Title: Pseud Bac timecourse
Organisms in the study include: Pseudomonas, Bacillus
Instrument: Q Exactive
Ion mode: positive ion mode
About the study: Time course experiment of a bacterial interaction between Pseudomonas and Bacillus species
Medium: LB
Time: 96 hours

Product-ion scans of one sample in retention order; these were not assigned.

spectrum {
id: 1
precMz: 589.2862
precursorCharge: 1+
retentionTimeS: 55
* 187.108 -> 100
* 385.171 -> 24
* 286.101 -> 23
* 403.183 -> 13
* 357.177 -> 9
* 268.093 -> 9
* 105.066 -> 8
* 304.112 -> 6
* 375.189 -> 4
* 173.129 -> 4
* 199.071 -> 4
* 589.286 -> 4
* 203.066 -> 4
* 157.061 -> 3
* 286.176 -> 3
* 285.118 -> 3
* 303.133 -> 3
* 159.114 -> 3
}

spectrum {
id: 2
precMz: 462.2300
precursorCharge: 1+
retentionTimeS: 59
* 462.233 -> 100
* 373.222 -> 43
* 445.206 -> 37
* 348.190 -> 9
* 251.137 -> 6
* 347.205 -> 3
* 138.053 -> 3
* 302.184 -> 3
* 86.097 -> 3
* 357.228 -> 3
* 155.044 -> 1
* 365.181 -> 1
* 233.127 -> 1
* 252.096 -> 1
* 164.069 -> 1
* 261.122 -> 1
* 417.215 -> 1
* 183.150 -> 1
}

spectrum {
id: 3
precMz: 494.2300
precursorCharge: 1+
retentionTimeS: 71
* 494.227 -> 100
* 395.155 -> 64
* 248.101 -> 38
* 266.112 -> 12
* 264.133 -> 11
* 476.211 -> 11
* 377.143 -> 10
* 362.133 -> 8
* 477.161 -> 8
* 405.174 -> 7
* 230.091 -> 6
* 334.137 -> 6
* 378.128 -> 5
* 380.145 -> 4
* 359.133 -> 4
* 349.151 -> 3
* 152.032 -> 2
* 151.048 -> 2
}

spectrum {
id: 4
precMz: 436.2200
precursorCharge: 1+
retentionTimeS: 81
* 436.217 -> 100
* 308.158 -> 27
* 391.196 -> 25
* 211.105 -> 12
* 419.191 -> 11
* 138.053 -> 4
* 266.112 -> 3
* 290.147 -> 2
* 169.059 -> 1
* 289.164 -> 1
* 86.097 -> 1
* 323.134 -> 1
* 129.103 -> 1
* 418.925 -> 1
* 205.869 -> 1
* 152.032 -> 1
* 102.057 -> 1
}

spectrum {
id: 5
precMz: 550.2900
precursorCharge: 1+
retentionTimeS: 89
* 550.285 -> 100
* 449.237 -> 21
* 488.287 -> 16
* 444.259 -> 12
* 405.211 -> 11
* 352.185 -> 8
* 532.275 -> 8
* 506.259 -> 7
* 308.158 -> 5
* 462.233 -> 3
* 334.173 -> 3
* 306.180 -> 3
* 142.048 -> 2
* 290.183 -> 1
* 426.247 -> 1
* 387.203 -> 1
* 246.157 -> 1
* 452.154 -> 1
}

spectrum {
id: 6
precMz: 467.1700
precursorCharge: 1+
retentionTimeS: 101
* 467.175 -> 100
* 339.117 -> 37
* 321.106 -> 20
* 293.111 -> 15
* 422.154 -> 14
* 450.147 -> 9
* 151.048 -> 7
* 169.058 -> 7
* 152.032 -> 6
* 210.074 -> 6
* 86.097 -> 4
* 298.100 -> 3
* 124.037 -> 2
* 170.042 -> 1
* 123.053 -> 1
* 182.081 -> 1
* 164.068 -> 1
* 136.076 -> 1
}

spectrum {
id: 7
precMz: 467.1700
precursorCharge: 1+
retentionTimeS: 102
* 467.175 -> 100
* 339.117 -> 35
* 321.106 -> 18
* 422.154 -> 17
* 293.111 -> 14
* 450.151 -> 7
* 151.048 -> 6
* 152.032 -> 6
* 169.059 -> 5
* 210.074 -> 3
* 86.096 -> 3
* 298.101 -> 2
* 123.053 -> 2
* 217.118 -> 2
* 170.042 -> 2
* 129.102 -> 1
* 182.081 -> 1
* 124.037 -> 1
}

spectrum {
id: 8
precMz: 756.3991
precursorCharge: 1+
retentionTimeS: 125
* 360.193 -> 100
* 263.139 -> 39
* 229.155 -> 37
* 245.129 -> 19
* 217.134 -> 19
* 104.053 -> 10
* 116.071 -> 6
* 126.055 -> 4
* 229.102 -> 4
* 201.106 -> 4
* 86.097 -> 3
* 120.081 -> 3
* 181.097 -> 2
* 458.225 -> 1
* 98.060 -> 1
}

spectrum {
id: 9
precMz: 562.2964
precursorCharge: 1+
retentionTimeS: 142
* 229.155 -> 100
* 415.268 -> 24
* 104.053 -> 23
* 461.274 -> 22
* 185.092 -> 15
* 500.321 -> 14
* 348.190 -> 13
* 360.196 -> 10
* 316.133 -> 5
* 203.103 -> 5
* 175.108 -> 4
* 130.086 -> 3
* 544.313 -> 3
* 251.137 -> 3
* 141.066 -> 3
* 518.292 -> 3
* 183.150 -> 3
* 443.261 -> 2
}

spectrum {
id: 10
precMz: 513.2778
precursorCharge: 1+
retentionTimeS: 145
* 414.164 -> 100
* 267.113 -> 19
* 400.184 -> 18
* 285.121 -> 15
* 303.131 -> 8
* 188.069 -> 8
* 396.153 -> 8
* 170.043 -> 8
* 368.158 -> 7
* 152.032 -> 7
* 323.109 -> 7
* 138.053 -> 6
* 110.071 -> 3
* 422.179 -> 3
* 378.144 -> 2
* 366.165 -> 2
* 269.109 -> 1
* 213.125 -> 1
}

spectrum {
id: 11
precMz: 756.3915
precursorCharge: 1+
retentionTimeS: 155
* 756.392 -> 100
* 657.323 -> 26
* 556.274 -> 12
* 595.320 -> 7
* 613.296 -> 6
* 459.223 -> 4
* 336.153 -> 4
* 611.320 -> 3
* 639.312 -> 3
* 435.223 -> 2
* 546.283 -> 2
* 712.364 -> 2
* 229.156 -> 2
* 274.153 -> 1
* 292.128 -> 1
* 86.097 -> 1
* 316.163 -> 1
* 449.241 -> 1
}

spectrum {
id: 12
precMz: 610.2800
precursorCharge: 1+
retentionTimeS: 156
* 610.285 -> 100
* 511.217 -> 61
* 382.174 -> 21
* 285.121 -> 11
* 465.210 -> 7
* 493.208 -> 3
* 198.053 -> 3
* 138.053 -> 3
* 267.093 -> 3
* 414.163 -> 3
* 511.138 -> 1
* 366.165 -> 1
* 267.113 -> 1
* 343.198 -> 1
* 188.069 -> 1
* 295.104 -> 1
* 170.042 -> 1
* 217.134 -> 1
}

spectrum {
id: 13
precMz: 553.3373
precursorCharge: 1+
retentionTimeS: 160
* 326.208 -> 100
* 229.155 -> 59
* 200.139 -> 15
* 86.097 -> 7
* 126.055 -> 5
* 195.113 -> 4
* 228.135 -> 4
* 325.187 -> 4
* 155.117 -> 3
* 98.060 -> 3
* 183.113 -> 3
* 167.118 -> 2
* 141.102 -> 2
* 183.149 -> 1
}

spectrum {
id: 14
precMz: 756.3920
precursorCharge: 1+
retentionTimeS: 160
* 756.392 -> 100
* 657.321 -> 23
* 556.275 -> 11
* 546.277 -> 5
* 595.319 -> 4
* 613.297 -> 4
* 86.096 -> 3
* 309.733 -> 2
* 262.190 -> 2
* 201.246 -> 2
* 284.791 -> 2
* 85.995 -> 2
* 145.932 -> 2
* 80.034 -> 2
}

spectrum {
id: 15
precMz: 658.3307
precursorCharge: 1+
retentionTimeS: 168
* 658.335 -> 100
* 561.271 -> 19
* 174.014 -> 18
* 398.131 -> 13
* 515.262 -> 11
* 398.206 -> 11
* 86.097 -> 6
* 301.152 -> 6
* 176.066 -> 5
* 370.137 -> 3
* 527.175 -> 3
* 229.154 -> 3
* 287.098 -> 3
* 289.957 -> 3
* 163.130 -> 3
* 89.922 -> 2
* 80.896 -> 2
}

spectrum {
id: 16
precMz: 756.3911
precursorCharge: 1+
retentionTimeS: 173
* 756.391 -> 100
* 657.324 -> 33
* 556.276 -> 11
* 595.327 -> 11
* 229.154 -> 5
* 425.900 -> 4
* 664.305 -> 3
* 510.266 -> 3
* 613.307 -> 3
* 86.097 -> 3
* 217.097 -> 3
* 86.005 -> 2
}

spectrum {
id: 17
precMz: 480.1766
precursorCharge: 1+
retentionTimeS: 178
* 480.177 -> 100
* 367.094 -> 75
* 270.042 -> 20
* 138.053 -> 5
* 349.909 -> 3
* 287.038 -> 2
* 174.214 -> 2
}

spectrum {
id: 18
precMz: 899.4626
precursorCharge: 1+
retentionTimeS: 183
* 855.435 -> 100
* 899.464 -> 86
* 404.156 -> 40
* 446.277 -> 11
* 503.225 -> 10
* 347.207 -> 9
* 360.168 -> 7
* 248.138 -> 6
* 216.073 -> 3
* 386.146 -> 3
* 657.371 -> 3
* 263.113 -> 2
* 558.301 -> 2
* 485.214 -> 2
* 623.127 -> 2
* 173.067 -> 2
* 438.964 -> 2
* 840.380 -> 2
}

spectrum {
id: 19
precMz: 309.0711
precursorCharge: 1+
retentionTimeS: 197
* 172.043 -> 100
* 128.053 -> 72
* 174.037 -> 72
* 263.082 -> 49
* 146.027 -> 18
* 281.093 -> 18
* 206.030 -> 4
* 82.065 -> 4
* 100.022 -> 4
* 144.048 -> 3
* 95.073 -> 2
* 164.053 -> 2
* 206.011 -> 2
* 192.049 -> 2
* 94.066 -> 2
* 168.894 -> 2
* 173.014 -> 1
}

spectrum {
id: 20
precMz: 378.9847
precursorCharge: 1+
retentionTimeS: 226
* 378.987 -> 100
* 277.939 -> 33
* 298.993 -> 21
* 301.010 -> 20
* 295.949 -> 19
* 253.957 -> 17
* 293.004 -> 12
* 247.017 -> 11
* 274.993 -> 11
* 164.017 -> 5
* 157.936 -> 5
* 290.988 -> 5
* 249.963 -> 4
* 144.066 -> 3
* 289.980 -> 3
* 235.947 -> 3
* 357.909 -> 3
* 100.022 -> 3
}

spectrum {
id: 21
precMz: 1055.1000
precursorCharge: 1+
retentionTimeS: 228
* 369.031 -> 100
* 731.040 -> 82
* 148.965 -> 29
* 510.973 -> 10
* 384.996 -> 8
* 117.104 -> 4
* 177.867 -> 4
* 126.985 -> 4
* 139.955 -> 4
}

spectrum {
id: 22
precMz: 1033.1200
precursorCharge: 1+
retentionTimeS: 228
* 384.997 -> 100
* 403.009 -> 50
* 709.055 -> 41
* 347.049 -> 10
* 352.015 -> 5
* 351.009 -> 5
* 151.965 -> 5
* 299.226 -> 5
* 246.002 -> 5
* 270.004 -> 5
* 458.311 -> 5
* 270.277 -> 4
}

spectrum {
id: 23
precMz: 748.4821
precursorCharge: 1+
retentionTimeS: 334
* 748.487 -> 100
* 184.074 -> 50
* 167.980 -> 31
* 576.506 -> 17
* 124.938 -> 13
* 185.077 -> 11
* 492.245 -> 11
* 427.220 -> 10
* 185.991 -> 9
* 449.203 -> 6
* 301.211 -> 6
* 86.096 -> 4
* 437.204 -> 4
* 480.245 -> 4
* 673.078 -> 3
* 415.219 -> 3
* 176.992 -> 3
* 705.445 -> 3
}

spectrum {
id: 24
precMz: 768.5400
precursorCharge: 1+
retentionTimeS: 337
* 146.982 -> 100
* 585.486 -> 46
* 86.097 -> 32
* 709.478 -> 26
* 563.501 -> 21
* 229.155 -> 13
* 579.529 -> 5
* 736.600 -> 5
* 81.070 -> 5
* 684.599 -> 4
* 491.438 -> 4
* 217.134 -> 4
* 274.223 -> 4
* 461.654 -> 4
* 399.126 -> 4
* 463.482 -> 3
* 119.021 -> 3
}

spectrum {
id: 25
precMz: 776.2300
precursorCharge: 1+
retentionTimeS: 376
* 355.070 -> 100
* 299.061 -> 91
* 359.029 -> 67
* 91.057 -> 66
* 285.009 -> 65
* 371.101 -> 31
* 225.042 -> 28
* 223.064 -> 27
* 167.056 -> 22
* 429.088 -> 20
* 373.082 -> 13
* 281.051 -> 12
* 303.020 -> 8
* 149.045 -> 7
* 268.978 -> 7
* 445.122 -> 6
* 283.032 -> 5
* 415.035 -> 5
}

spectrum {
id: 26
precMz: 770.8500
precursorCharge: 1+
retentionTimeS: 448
* 226.952 -> 100
* 158.964 -> 49
* 90.977 -> 36
* 362.927 -> 25
* 430.915 -> 13
* 294.939 -> 9
* 195.003 -> 5
* 311.295 -> 4
* 283.264 -> 3
* 392.764 -> 2
* 473.088 -> 2
* 308.927 -> 2
* 345.117 -> 2
}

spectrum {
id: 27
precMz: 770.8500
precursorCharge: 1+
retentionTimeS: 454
* 226.952 -> 100
* 158.964 -> 46
* 90.977 -> 38
* 362.926 -> 21
* 430.914 -> 7
* 195.003 -> 4
* 294.938 -> 3
* 245.231 -> 2
* 373.063 -> 2
* 212.938 -> 2
* 92.000 -> 2
}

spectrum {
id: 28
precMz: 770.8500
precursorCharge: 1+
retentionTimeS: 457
* 226.952 -> 100
* 158.964 -> 46
* 90.977 -> 33
* 362.927 -> 22
* 430.914 -> 9
* 294.939 -> 4
* 195.003 -> 4
* 748.997 -> 3
* 671.531 -> 2
* 214.957 -> 2
* 92.966 -> 2
* 268.720 -> 2
* 130.993 -> 2
}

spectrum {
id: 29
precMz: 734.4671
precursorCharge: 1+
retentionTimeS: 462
* 734.471 -> 100
* 167.980 -> 32
* 184.073 -> 14
* 413.207 -> 13
* 124.937 -> 12
* 478.230 -> 10
* 185.990 -> 9
* 435.189 -> 9
* 415.222 -> 7
* 301.212 -> 6
* 176.992 -> 5
* 185.077 -> 4
* 437.206 -> 4
* 691.433 -> 4
* 480.247 -> 4
* 299.196 -> 3
* 200.953 -> 3
* 226.022 -> 2
}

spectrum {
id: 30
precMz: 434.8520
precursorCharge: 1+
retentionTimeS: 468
* 90.977 -> 100
* 220.935 -> 64
* 288.922 -> 39
* 232.928 -> 5
* 221.894 -> 3
* 84.960 -> 3
* 187.038 -> 3
}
